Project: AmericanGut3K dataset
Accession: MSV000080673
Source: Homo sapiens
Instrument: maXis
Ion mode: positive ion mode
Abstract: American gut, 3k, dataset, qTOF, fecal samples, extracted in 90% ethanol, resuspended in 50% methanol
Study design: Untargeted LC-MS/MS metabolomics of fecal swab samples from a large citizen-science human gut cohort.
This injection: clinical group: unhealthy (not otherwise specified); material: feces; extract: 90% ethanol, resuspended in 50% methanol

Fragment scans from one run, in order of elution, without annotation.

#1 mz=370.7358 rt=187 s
369.184;6.7 362.222;13.0 318.698;2.7 309.190;2.3 283.175;2.3 265.164;5.0 243.150;2.9 239.144;3.4 221.137;18.1 210.114;4.7 199.125;10.2 188.104;11.4 177.111;45.0 166.088;9.0 155.099;16.5 146.093;5.4 144.077;16.7 134.087;3.7 133.084;65.2 131.069;5.0 124.080;5.0 117.089;2.3 111.071;2.4 102.066;5.8 90.062;4.1 89.058;100.0 87.041;2.7 80.054;7.3

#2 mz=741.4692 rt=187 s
741.467;100.0 725.444;5.9 724.443;21.7 723.440;64.6 573.348;2.1 309.189;3.9 265.164;5.0 221.135;5.2 178.114;3.4 177.112;36.7 176.098;2.2 175.095;6.0 135.089;2.0 134.090;6.1 133.084;93.2 131.068;7.5 117.090;3.9 107.068;2.1 90.063;2.5 89.059;89.6 87.042;9.2

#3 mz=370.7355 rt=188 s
362.722;2.5 362.222;9.4 309.191;2.6 283.175;3.6 265.163;6.2 243.150;7.7 222.142;2.4 221.137;19.5 199.125;15.6 188.102;6.8 177.111;50.3 175.094;3.0 168.105;3.1 166.088;13.2 155.098;21.4 146.093;6.2 144.075;16.2 135.084;2.5 133.084;83.3 131.064;2.6 124.080;14.6 111.071;3.5 107.067;2.9 102.066;13.3 90.064;3.7 89.058;100.0 87.041;4.6 80.054;11.7

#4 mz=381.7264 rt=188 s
373.718;8.6 373.214;34.9 362.722;6.6 362.226;3.5 359.182;3.9 351.196;5.1 277.095;5.5 276.160;5.8 265.159;3.6 254.139;8.9 251.077;5.4 233.067;5.1 232.126;15.5 221.137;8.8 210.115;23.5 207.050;4.5 199.125;6.8 189.043;4.9 188.101;32.3 177.111;29.4 174.074;3.8 166.089;34.0 144.076;22.0 134.088;7.0 133.085;57.2 89.058;100.0 87.042;5.7 80.054;4.0

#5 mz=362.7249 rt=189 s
327.199;2.7 265.164;2.1 221.134;7.4 199.124;9.7 178.111;3.2 177.112;28.1 168.107;3.2 164.103;3.1 155.098;17.7 146.092;21.8 134.091;4.4 133.084;89.5 131.071;4.5 124.081;19.9 117.967;2.5 111.071;6.6 107.068;3.1 102.065;19.3 90.062;2.3 89.058;100.0 87.042;13.5 80.053;17.0

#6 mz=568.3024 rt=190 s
568.302;100.0 566.290;2.2 565.356;2.6 565.298;2.2 559.789;3.0 559.290;5.4 548.339;2.0 542.198;2.9 509.294;2.3 508.284;2.0 507.279;3.8 491.299;2.0 477.242;2.0 424.326;1.9 422.782;2.4 417.829;2.0 342.190;2.3 319.165;2.0 285.133;2.0 256.055;2.2 250.244;2.3 232.051;1.9 221.056;2.8 216.103;1.8 201.143;2.2 171.040;2.0 153.037;3.6 133.085;4.5

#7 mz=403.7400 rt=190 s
396.225;4.4 395.728;22.7 395.226;65.8 393.248;5.9 384.743;12.3 384.238;23.5 298.169;7.3 276.159;5.7 265.161;6.2 254.141;19.3 232.129;23.3 221.136;12.5 218.097;4.4 210.117;20.7 199.125;7.8 188.102;37.8 178.114;7.6 177.112;45.2 175.096;4.7 166.090;53.0 151.095;4.0 144.076;47.3 133.084;85.6 102.067;4.8 90.061;8.3 89.058;100.0 87.041;4.4 80.054;7.8

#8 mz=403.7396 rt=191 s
396.227;8.2 395.726;18.5 395.228;66.0 384.743;10.7 384.232;15.1 381.197;7.7 254.145;15.9 251.076;4.9 243.153;6.3 232.130;23.7 221.138;20.8 210.116;49.8 207.048;6.3 199.122;6.9 188.103;54.8 177.111;43.6 175.096;6.9 166.089;58.1 155.097;7.5 144.075;33.1 134.091;8.4 133.084;97.6 90.061;4.8 89.058;100.0 87.044;11.2 80.054;7.3

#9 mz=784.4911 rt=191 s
784.492;100.0 781.435;2.1 770.436;1.6 768.456;5.3 767.467;16.0 723.439;1.5 679.413;2.0 622.713;1.1 537.081;1.2 441.265;1.5 353.221;1.5 331.173;1.4 327.202;1.9 309.187;1.8 289.007;1.1 283.191;1.3 221.139;1.2 215.096;1.2 178.115;2.1 177.111;10.3 175.096;4.1 134.090;2.9 133.084;36.3 117.088;2.4 107.070;1.1 90.060;2.1 89.058;23.8 87.043;4.5

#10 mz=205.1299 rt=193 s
205.131;100.0 203.050;4.4 199.005;3.5 179.124;4.1 178.120;16.7 171.034;4.4

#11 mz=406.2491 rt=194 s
371.228;2.8 340.213;2.0 265.164;3.4 243.151;6.4 221.137;20.0 199.125;18.8 178.113;4.3 177.110;54.6 175.096;2.7 168.106;7.2 164.104;6.2 155.098;35.4 146.093;14.5 134.087;5.9 133.085;99.0 131.069;5.5 124.080;19.5 111.070;3.4 102.066;23.2 90.062;2.6 89.058;100.0 87.042;9.6 80.053;11.7

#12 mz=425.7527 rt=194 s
418.237;5.8 417.742;10.3 417.241;45.9 415.264;5.1 414.761;10.9 406.252;19.6 395.721;5.0 384.241;6.6 276.155;12.8 265.162;5.1 254.140;12.9 251.082;7.2 232.128;18.1 221.136;16.6 210.114;30.3 208.139;4.8 207.051;5.2 199.125;15.0 188.101;29.2 177.111;29.2 175.100;5.0 166.089;24.6 155.100;11.1 144.076;28.5 133.085;82.7 102.068;11.1 89.059;100.0 87.042;6.9

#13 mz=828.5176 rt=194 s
828.521;100.0 826.485;1.6 815.531;1.6 813.480;1.6 812.490;5.7 811.490;10.4 769.283;1.4 617.363;1.5 553.668;1.6 536.638;1.6 477.996;1.5 471.124;2.2 397.232;1.4 320.137;1.6 222.145;1.6 221.131;1.4 185.135;1.3 177.112;5.4 175.097;1.5 139.069;1.4 134.089;3.9 133.084;27.2 131.067;3.2 115.071;2.2 113.058;2.0 90.059;1.7 89.058;20.1 87.042;3.5

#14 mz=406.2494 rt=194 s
371.230;2.6 243.147;2.0 221.137;15.6 199.125;14.5 178.114;3.7 177.111;46.9 175.094;4.9 168.105;6.5 155.097;28.1 146.093;14.4 142.088;3.2 134.090;2.1 133.084;100.0 131.068;8.2 124.081;20.4 117.088;2.9 111.071;3.9 102.066;14.4 90.062;3.4 89.059;83.4 87.042;5.3 80.054;6.5

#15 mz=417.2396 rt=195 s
417.234;6.0 407.250;4.0 406.251;6.9 393.204;5.0 375.205;3.6 283.174;3.2 243.153;7.1 232.132;6.0 221.135;19.3 210.116;29.4 199.124;8.9 188.101;28.2 178.113;4.5 177.111;47.4 175.097;5.8 171.880;3.0 166.089;34.9 155.100;9.2 146.091;7.8 144.078;34.2 134.088;5.9 133.085;81.4 124.081;5.8 102.067;5.4 91.074;4.1 90.062;3.8 89.058;100.0 80.053;3.2

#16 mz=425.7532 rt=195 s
417.741;14.6 417.240;55.4 414.760;5.2 406.249;5.6 298.163;5.9 287.171;5.3 276.149;9.1 265.166;6.2 254.144;25.1 251.077;6.2 233.068;7.0 232.127;12.5 221.136;6.6 217.107;5.8 210.117;32.2 199.125;16.4 195.089;8.0 188.103;51.4 177.114;30.2 166.090;35.8 155.096;6.1 151.064;6.2 144.076;21.9 133.083;69.4 103.036;5.9 102.064;8.3 90.064;5.8 89.058;100.0

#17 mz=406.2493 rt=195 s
404.233;3.3 371.207;3.6 331.169;3.6 320.360;3.8 243.147;4.1 221.136;11.5 199.123;6.4 197.049;3.0 177.114;38.6 175.097;10.3 169.113;4.7 168.105;3.0 164.103;6.1 161.053;2.9 155.099;21.0 151.102;3.9 136.104;3.0 133.084;74.3 124.078;35.0 120.077;3.2 119.088;4.5 113.060;2.8 111.074;7.7 107.069;10.5 102.066;18.6 98.065;6.5 89.057;100.0 80.053;13.2

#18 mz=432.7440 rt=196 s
425.732;18.1 425.182;16.3 424.227;87.8 424.174;17.7 413.252;18.6 395.238;21.7 305.176;22.2 293.069;18.6 276.155;25.8 265.167;17.7 232.127;49.3 217.104;28.5 210.114;18.6 207.121;19.0 195.088;38.9 184.105;26.7 177.109;35.3 175.097;23.1 173.075;28.5 166.087;24.4 155.101;28.1 133.085;100.0 124.081;32.1 119.067;17.2 104.077;16.7 103.037;55.7 89.058;96.4 87.042;47.1

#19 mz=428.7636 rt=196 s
309.193;3.0 265.159;5.0 243.152;4.4 223.146;2.4 222.138;3.5 221.138;15.8 219.125;2.2 211.131;2.1 199.124;19.4 195.120;2.5 186.115;3.0 178.116;4.8 177.110;56.0 176.106;2.3 168.108;6.0 164.103;6.4 158.057;2.3 155.097;32.3 146.092;12.1 135.097;2.7 134.088;4.1 133.085;100.0 124.080;15.3 102.067;22.9 90.062;5.0 89.058;85.3 87.042;11.7 80.054;8.7

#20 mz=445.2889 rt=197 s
443.736;21.0 443.234;47.4 439.750;13.8 439.258;26.3 437.280;9.1 436.773;31.3 428.767;19.2 428.260;28.9 417.239;7.4 277.095;8.1 276.152;13.7 265.163;17.2 254.144;13.3 243.157;7.9 232.129;18.5 221.137;12.1 210.117;36.2 199.124;21.7 188.102;37.7 177.111;25.9 175.098;6.2 166.089;35.5 155.095;5.9 144.072;37.8 134.089;6.7 133.084;88.5 124.079;6.5 89.058;100.0

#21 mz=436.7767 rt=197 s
436.773;6.1 435.226;9.2 428.264;7.6 287.178;4.4 283.172;6.1 265.166;11.7 243.150;12.9 230.153;4.4 221.136;24.5 219.124;5.6 210.115;9.3 199.124;21.1 190.118;7.9 188.101;5.6 177.112;69.7 166.088;9.0 155.098;15.9 146.094;7.0 144.076;15.4 134.087;4.4 133.084;79.2 131.069;4.5 124.080;7.5 117.091;4.5 102.066;10.9 90.062;7.1 89.058;100.0 80.053;6.9

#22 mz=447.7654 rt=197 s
447.760;9.9 439.760;21.9 439.256;66.8 436.777;8.2 429.258;11.4 428.767;13.5 428.263;9.5 298.166;10.2 276.154;12.5 265.161;12.6 254.143;15.8 251.076;9.7 243.151;9.7 233.069;7.3 232.128;30.7 226.109;7.0 221.138;20.1 210.116;22.1 199.125;8.7 188.102;50.1 178.115;16.0 177.113;36.6 173.080;7.5 166.089;47.4 144.077;21.6 134.090;11.5 133.084;81.3 89.058;100.0

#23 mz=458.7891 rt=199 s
457.233;60.3 451.289;5.3 450.770;6.9 450.276;13.5 363.131;5.3 309.198;5.5 265.167;9.4 254.141;6.9 243.150;13.3 232.125;3.9 221.138;19.7 210.114;11.2 199.123;13.0 188.103;15.7 178.115;6.8 177.110;81.0 175.093;3.7 166.087;20.3 164.105;7.7 155.099;13.5 144.076;15.7 134.081;4.3 133.085;90.9 131.068;6.7 90.061;6.0 89.058;100.0 87.042;5.8 80.054;7.9

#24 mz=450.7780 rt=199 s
397.240;2.1 283.177;3.5 265.163;3.3 222.142;4.2 221.139;17.4 199.125;21.1 193.113;2.9 190.114;3.1 177.111;43.5 175.096;3.5 164.103;2.2 162.125;2.1 155.098;21.7 146.096;3.5 144.079;2.5 142.088;2.7 134.088;8.3 133.085;100.0 131.068;3.8 124.082;10.0 115.075;2.5 107.067;4.3 102.067;14.6 91.072;2.7 90.061;2.1 89.058;75.0 87.041;11.9 80.054;7.1

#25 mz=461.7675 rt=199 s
459.288;4.0 331.167;3.7 283.176;5.5 276.154;4.7 265.164;4.0 254.145;10.3 243.150;9.6 232.132;9.8 222.146;5.2 221.138;13.7 210.114;9.4 199.126;3.6 189.104;4.3 188.100;22.4 177.110;41.2 175.090;5.6 167.088;3.9 166.089;33.4 155.098;6.8 144.076;19.0 134.089;9.0 133.084;91.7 131.071;7.8 124.079;4.8 90.061;4.2 89.058;100.0 87.044;10.1 80.053;6.6

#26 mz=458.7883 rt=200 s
457.232;19.5 450.278;14.4 397.240;5.6 265.161;9.2 254.139;5.0 243.151;17.0 232.130;5.3 221.137;36.1 210.117;9.3 199.124;15.5 190.119;5.0 188.102;17.2 178.114;5.3 177.110;57.1 175.095;5.3 166.088;19.0 155.098;13.1 146.094;7.8 144.076;15.3 134.089;6.9 133.084;100.0 131.068;8.6 124.080;9.9 117.089;5.1 102.067;8.5 89.059;89.3 87.042;10.9 80.053;5.7

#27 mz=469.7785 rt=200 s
462.263;7.0 461.766;19.3 461.265;48.7 459.279;4.9 458.791;5.4 450.790;5.1 450.270;19.3 439.254;8.2 397.240;4.7 327.202;5.3 298.169;9.0 276.153;5.8 265.166;5.7 254.144;20.8 251.083;6.8 233.070;4.7 232.129;20.5 221.138;36.2 210.117;17.7 196.079;4.9 188.104;32.0 177.111;52.7 175.095;5.3 166.089;15.4 144.075;11.0 133.085;100.0 89.058;76.0 87.045;7.3

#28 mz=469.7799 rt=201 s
468.206;8.6 467.251;9.7 461.771;22.9 461.264;51.0 459.817;9.1 458.790;15.0 447.234;10.6 417.237;7.7 298.171;8.7 283.145;8.0 261.124;7.7 254.141;20.8 232.133;16.6 210.114;26.4 199.118;7.6 195.097;8.0 188.105;27.4 177.111;43.2 166.089;25.5 155.098;10.6 144.077;42.3 136.000;7.3 133.085;100.0 124.080;8.5 90.060;12.3 89.058;85.9 87.039;13.0 80.055;9.4

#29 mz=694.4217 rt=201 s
694.426;100.0 692.221;2.9 677.792;2.6 677.398;19.5 634.269;2.6 608.556;3.2 602.180;3.2 488.144;3.0 482.158;2.6 458.285;3.0 456.899;2.6 369.102;2.5 335.192;2.6 299.207;2.8 263.150;5.1 257.934;2.9 235.082;2.9 177.111;13.3 161.121;3.4 157.105;2.6 134.085;2.7 133.082;8.5 131.069;6.3 123.114;2.6 121.045;3.9 89.058;13.5 88.044;2.8 87.043;32.3

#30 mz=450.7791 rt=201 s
449.186;5.2 428.264;7.1 397.233;6.7 361.249;5.3 327.223;4.7 312.100;4.7 293.147;5.1 273.167;6.1 271.024;4.5 265.166;6.9 243.156;5.1 221.134;11.3 201.108;4.4 199.122;15.2 185.048;4.5 177.110;68.8 168.100;4.9 155.097;33.7 134.086;11.6 133.085;100.0 124.078;29.9 119.960;4.7 111.072;4.5 102.067;20.5 89.058;75.9 87.042;17.9 84.907;7.5 80.055;13.2

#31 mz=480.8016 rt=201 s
480.799;8.0 479.244;77.9 473.294;4.7 472.289;7.9 450.285;9.2 327.199;6.3 283.174;9.0 265.163;13.0 243.151;14.8 221.137;47.1 210.116;9.6 199.124;20.0 188.102;28.0 187.108;4.2 177.111;54.0 175.094;11.3 166.090;31.7 155.098;15.9 144.077;17.9 134.090;4.4 133.085;100.0 131.069;13.0 124.082;9.0 117.089;4.4 111.073;5.6 95.051;4.0 89.059;95.8 87.045;12.8

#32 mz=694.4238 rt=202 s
694.423;100.0 680.206;6.5 678.400;28.7 677.389;31.3 609.641;6.7 565.296;7.6 484.037;8.0 480.201;6.5 429.044;6.3 386.892;6.7 385.969;9.3 382.781;5.6 355.101;6.3 351.198;5.6 314.030;6.3 310.122;6.0 306.002;5.4 291.113;5.8 277.123;5.4 263.148;5.8 219.107;5.6 191.086;7.1 171.071;8.6 137.054;8.6 133.085;34.4 131.065;8.9 117.088;8.2 87.042;40.2

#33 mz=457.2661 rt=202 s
455.198;11.3 450.773;9.6 450.743;13.1 446.246;9.0 424.118;16.0 419.136;11.9 363.274;8.7 342.081;9.9 322.053;9.3 313.141;9.6 309.201;9.0 288.177;9.6 233.097;13.4 221.141;36.6 210.115;8.7 190.121;10.5 177.110;17.7 155.097;10.5 139.083;9.6 133.083;91.6 131.068;9.0 129.056;9.6 104.043;15.1 103.035;14.0 102.068;24.7 90.065;11.3 89.059;100.0 87.042;28.2

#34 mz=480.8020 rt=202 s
480.802;4.9 479.245;24.6 472.789;6.6 472.290;11.1 441.271;4.0 309.192;7.3 265.164;10.7 254.146;5.4 243.150;14.1 232.131;6.1 221.138;29.4 210.116;14.5 199.127;24.8 188.102;19.1 177.111;52.1 175.095;7.7 166.090;15.1 155.098;14.3 146.092;4.8 144.076;15.6 134.091;5.4 133.085;99.7 131.069;5.9 124.079;6.4 102.067;5.7 90.062;4.6 89.058;100.0 87.043;9.2

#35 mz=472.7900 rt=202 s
471.250;3.2 459.277;4.5 355.230;3.1 353.223;4.5 265.162;3.0 243.149;3.4 240.147;3.2 239.146;2.9 221.138;21.9 199.123;12.3 178.115;6.6 177.111;59.2 175.097;6.1 159.099;3.8 156.103;3.1 155.099;21.7 146.093;13.0 134.090;11.9 133.085;100.0 131.071;4.2 124.080;19.2 111.072;4.0 103.040;3.2 102.067;11.4 90.061;5.3 89.058;96.2 87.043;13.0 80.053;10.5

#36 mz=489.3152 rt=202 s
487.764;20.8 487.263;53.7 486.739;8.1 483.278;39.6 481.308;14.6 480.803;35.5 472.794;9.4 472.284;12.2 419.225;8.1 309.186;8.3 298.166;9.1 276.155;12.4 265.164;18.1 254.142;25.9 233.067;8.0 232.132;20.6 221.138;27.1 210.117;21.2 193.045;7.5 188.102;37.0 178.117;9.3 177.112;59.6 166.089;39.9 144.078;10.1 133.084;98.9 102.066;7.9 89.058;100.0 87.043;22.2

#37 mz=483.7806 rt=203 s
481.260;5.8 472.296;5.1 437.237;8.5 283.171;5.4 254.145;13.0 243.153;17.4 232.126;15.5 221.136;30.1 210.113;24.5 188.102;25.1 178.116;7.2 177.111;61.8 166.090;41.1 155.097;9.2 147.103;5.2 146.094;8.0 144.076;20.2 134.086;10.9 133.084;100.0 131.069;8.4 124.078;11.8 122.064;5.8 103.072;5.3 102.065;6.9 90.060;10.7 89.058;99.6 87.042;7.0 80.052;8.8

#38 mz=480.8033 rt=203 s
480.804;5.4 479.244;19.2 472.795;8.8 472.289;9.0 397.242;5.4 353.212;4.8 276.156;5.8 265.163;11.6 243.148;6.7 232.129;11.2 221.138;45.8 210.114;13.1 199.124;14.6 188.101;12.2 177.112;56.8 168.109;4.7 166.088;26.5 155.098;28.7 146.096;6.0 144.076;12.2 133.085;100.0 131.068;7.3 124.080;11.9 107.070;4.5 103.036;10.6 90.061;6.7 89.058;88.8 87.041;11.5

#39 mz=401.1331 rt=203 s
401.135;45.5 399.211;2.7 398.710;3.8 387.004;4.5 383.120;12.7 328.066;4.6 327.050;3.0 326.991;3.2 311.065;4.0 310.054;19.6 309.049;100.0 292.045;10.0 291.038;34.3 265.049;3.0 264.045;9.5 263.148;2.6 263.043;31.8 247.051;3.2 243.878;3.3 235.048;6.1 222.022;2.9 210.123;2.6 209.096;3.1 207.057;14.1 190.048;3.1 126.090;3.2 113.061;2.7 89.061;3.4

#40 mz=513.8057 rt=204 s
511.345;7.6 505.794;30.6 505.294;72.6 503.819;6.0 503.317;13.5 502.819;22.4 494.309;6.7 483.278;13.1 298.167;6.7 276.153;6.2 265.158;7.5 255.153;5.7 254.140;18.7 243.154;13.4 232.129;18.6 221.138;18.0 210.115;46.6 199.126;8.8 188.103;17.8 177.109;39.7 166.089;12.8 155.096;11.3 144.074;21.0 134.086;12.4 133.084;97.9 89.059;100.0 87.042;10.7

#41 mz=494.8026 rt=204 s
492.261;6.2 484.311;3.8 483.774;4.1 483.285;4.7 265.164;6.2 243.148;5.6 232.124;6.9 222.142;5.2 221.139;32.2 207.125;4.9 199.124;27.8 188.100;5.2 178.111;4.0 177.111;61.3 175.092;8.4 168.109;3.7 164.101;4.3 155.097;29.5 146.094;5.9 135.086;3.9 134.085;6.4 133.085;89.5 124.079;16.7 102.066;12.4 90.060;4.7 89.058;100.0 87.042;11.0 80.053;4.9

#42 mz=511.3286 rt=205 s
509.779;14.5 509.282;39.9 505.797;24.0 505.299;14.2 505.258;8.1 503.827;9.7 503.315;19.9 502.816;36.2 494.810;13.5 494.303;35.8 287.142;8.5 276.156;8.6 254.138;19.2 243.151;19.1 232.129;37.1 222.135;10.0 221.135;11.0 210.124;11.1 199.126;18.9 188.102;32.0 177.111;40.5 175.097;10.7 144.076;28.3 134.089;10.4 133.084;87.7 102.067;19.5 89.058;100.0 89.032;9.4

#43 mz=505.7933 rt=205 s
502.810;3.9 494.790;4.8 450.270;3.9 283.170;3.5 266.167;4.2 261.137;4.1 254.146;3.4 239.110;4.0 232.127;14.9 221.137;25.0 219.121;5.0 217.101;3.1 210.114;10.8 208.138;7.2 199.127;3.9 188.103;18.5 178.117;5.1 177.112;29.3 166.089;27.9 164.105;5.6 155.097;5.1 144.078;15.4 134.087;4.7 133.084;84.0 117.087;4.3 91.060;3.3 89.059;100.0 87.045;10.5

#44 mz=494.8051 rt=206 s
493.253;9.6 472.292;6.1 470.130;6.4 371.230;7.5 327.198;9.9 265.162;23.9 250.005;6.3 243.153;11.5 234.079;6.3 223.079;6.1 222.140;6.6 221.138;17.6 199.124;32.1 177.110;66.6 155.098;49.1 153.082;7.3 146.092;10.3 134.090;8.9 133.085;100.0 131.069;11.7 124.080;14.5 117.089;9.4 102.066;10.6 90.060;6.3 89.058;90.4 87.040;9.4 86.058;5.9 80.054;33.8

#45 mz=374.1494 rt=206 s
374.149;96.8 359.145;3.0 357.142;34.5 356.139;100.0 351.958;2.6 329.147;6.1 328.732;4.2 328.144;29.8 327.128;2.5 312.148;12.3 312.100;2.4 291.143;2.8 272.112;2.3 271.113;3.5 246.107;2.7 234.102;2.5 233.076;4.1 230.074;3.0 226.149;2.4 211.131;5.7 196.060;3.0 194.924;2.4 193.097;2.3 173.034;2.4 133.090;3.6 131.083;2.5 102.065;2.4 81.889;3.5

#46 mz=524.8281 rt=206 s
524.825;11.3 523.274;53.9 517.326;6.1 516.818;6.1 516.320;8.3 480.799;5.1 397.247;5.0 309.192;5.6 283.177;5.9 265.164;20.1 254.142;11.8 243.149;11.4 232.127;12.8 221.137;54.2 210.115;14.8 199.123;9.5 188.098;12.6 177.112;47.7 166.089;23.2 155.098;12.8 144.077;12.9 134.089;6.7 133.085;100.0 131.072;7.6 124.083;5.9 89.059;90.7 87.042;9.9 80.053;5.8

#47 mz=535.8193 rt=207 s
535.817;55.9 528.302;6.2 527.808;38.9 527.306;95.2 525.324;12.7 524.824;29.0 516.821;9.8 516.311;11.2 513.280;9.7 505.790;8.2 287.146;6.2 276.155;11.8 265.164;6.8 254.143;19.8 232.131;28.1 221.137;11.3 210.115;42.4 199.122;7.3 193.046;7.7 188.102;20.0 177.111;51.3 166.089;37.8 155.096;6.3 144.078;8.9 134.086;8.2 133.084;93.0 89.059;100.0 87.042;6.4

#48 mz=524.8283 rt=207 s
524.836;9.4 523.273;26.5 516.810;6.8 516.319;4.3 327.197;4.4 309.187;4.0 276.157;4.5 265.165;11.6 254.142;13.9 243.148;17.1 232.129;15.0 221.139;26.5 210.113;6.7 199.128;22.3 188.102;15.6 177.111;44.4 175.093;4.4 166.091;10.7 155.098;8.9 144.078;9.7 134.086;3.5 133.084;100.0 131.066;4.4 124.079;12.8 117.090;4.8 102.070;3.6 89.058;75.4 80.054;6.1

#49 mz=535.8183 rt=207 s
535.817;65.6 528.311;19.2 527.805;23.7 527.307;66.1 525.323;16.0 525.281;9.0 524.827;22.7 519.248;9.7 516.816;9.2 479.247;6.7 298.166;15.5 276.153;12.0 265.163;6.4 255.147;7.7 254.144;11.8 252.166;8.4 232.131;17.2 221.138;17.8 210.114;29.1 200.101;9.4 188.103;30.8 178.114;8.6 177.113;41.7 166.088;32.4 144.074;16.2 133.084;100.0 131.068;12.6 89.058;83.3

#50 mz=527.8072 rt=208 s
525.289;7.5 524.782;8.6 520.279;8.2 516.318;16.9 430.020;6.0 378.199;7.2 265.164;11.9 243.153;11.3 232.133;9.1 221.137;32.7 211.120;6.7 210.114;30.8 199.125;14.4 188.102;25.3 179.099;9.2 178.109;6.0 177.112;60.6 166.089;19.3 146.090;7.5 144.074;16.3 134.087;6.8 133.084;100.0 131.068;10.6 124.081;11.0 90.061;6.2 89.059;88.8 87.042;19.8 80.054;20.5

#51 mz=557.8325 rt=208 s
557.829;82.9 555.354;22.3 550.312;15.8 549.825;41.0 549.319;89.0 547.848;9.9 547.338;21.8 546.839;18.6 538.828;12.6 538.331;19.0 298.169;19.2 287.175;10.2 276.154;16.9 254.140;24.5 243.152;9.7 232.128;25.8 221.137;16.9 210.115;27.6 199.088;9.7 188.104;17.6 177.110;59.1 166.088;22.2 144.077;28.4 134.088;28.6 133.084;100.0 124.078;15.4 89.058;83.4 87.040;11.8
